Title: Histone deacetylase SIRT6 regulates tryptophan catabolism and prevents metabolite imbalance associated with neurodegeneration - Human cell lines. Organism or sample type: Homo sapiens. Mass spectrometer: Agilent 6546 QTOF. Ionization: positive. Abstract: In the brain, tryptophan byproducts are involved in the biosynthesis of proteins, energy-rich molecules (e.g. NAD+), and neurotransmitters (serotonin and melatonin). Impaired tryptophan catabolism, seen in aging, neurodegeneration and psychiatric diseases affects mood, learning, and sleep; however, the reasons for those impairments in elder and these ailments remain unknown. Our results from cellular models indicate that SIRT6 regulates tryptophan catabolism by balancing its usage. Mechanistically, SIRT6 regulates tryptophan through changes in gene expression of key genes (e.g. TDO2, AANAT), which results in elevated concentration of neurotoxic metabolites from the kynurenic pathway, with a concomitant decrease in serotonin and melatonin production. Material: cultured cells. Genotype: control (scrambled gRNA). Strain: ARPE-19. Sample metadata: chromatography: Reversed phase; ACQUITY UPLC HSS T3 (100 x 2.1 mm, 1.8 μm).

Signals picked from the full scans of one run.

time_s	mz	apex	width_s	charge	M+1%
478	769.242	5.9e4	8	-	-
478	714.559	5.6e4	8	3	75
478	769.151	5.4e4	9	-	-
478	996.908	5.3e4	9	-	-
478	779.336	5.2e4	8	-	-
478	857.168	4.9e4	6	2	112
478	705.223	4.9e4	6	-	-
478	952.854	4.8e4	9	-	-
478	769.333	4.6e4	8	-	-
478	845.964	4.5e4	6	-	-
478	767.161	4.5e4	10	1	34
478	779.882	4.4e4	8	-	-
478	769.059	4.3e4	6	-	-
478	846.065	4.3e4	8	-	-
478	705.138	4.1e4	6	-	-
478	845.865	3.8e4	8	2	64
478	664.874	3.6e4	6	-	-
478	846.165	3.5e4	8	-	-
478	769.424	3.4e4	5	-	-
478	225.109	3.3e4	5	-	-
478	714.475	3.2e4	5	3	181
478	939.960	3.2e4	6	-	-
478	705.306	3.1e4	6	-	-
478	952.965	3.0e4	8	-	-
478	997.008	3.0e4	9	-	-
478	939.848	2.9e4	5	-	-
478	714.977	2.8e4	5	-	-
478	745.135	2.8e4	6	-	-
478	939.738	2.7e4	5	3	101
478	996.004	2.6e4	14	-	-
478	832.339	2.6e4	5	-	-
478	768.314	2.6e4	6	-	-
478	767.239	2.5e4	6	-	-
478	857.870	2.5e4	5	-	-
478	907.913	2.5e4	5	-	-
478	768.237	2.4e4	6	-	-
478	912.380	2.4e4	6	-	-
478	779.244	2.3e4	5	-	-
478	769.515	2.3e4	5	-	-
478	768.545	2.3e4	5	-	-
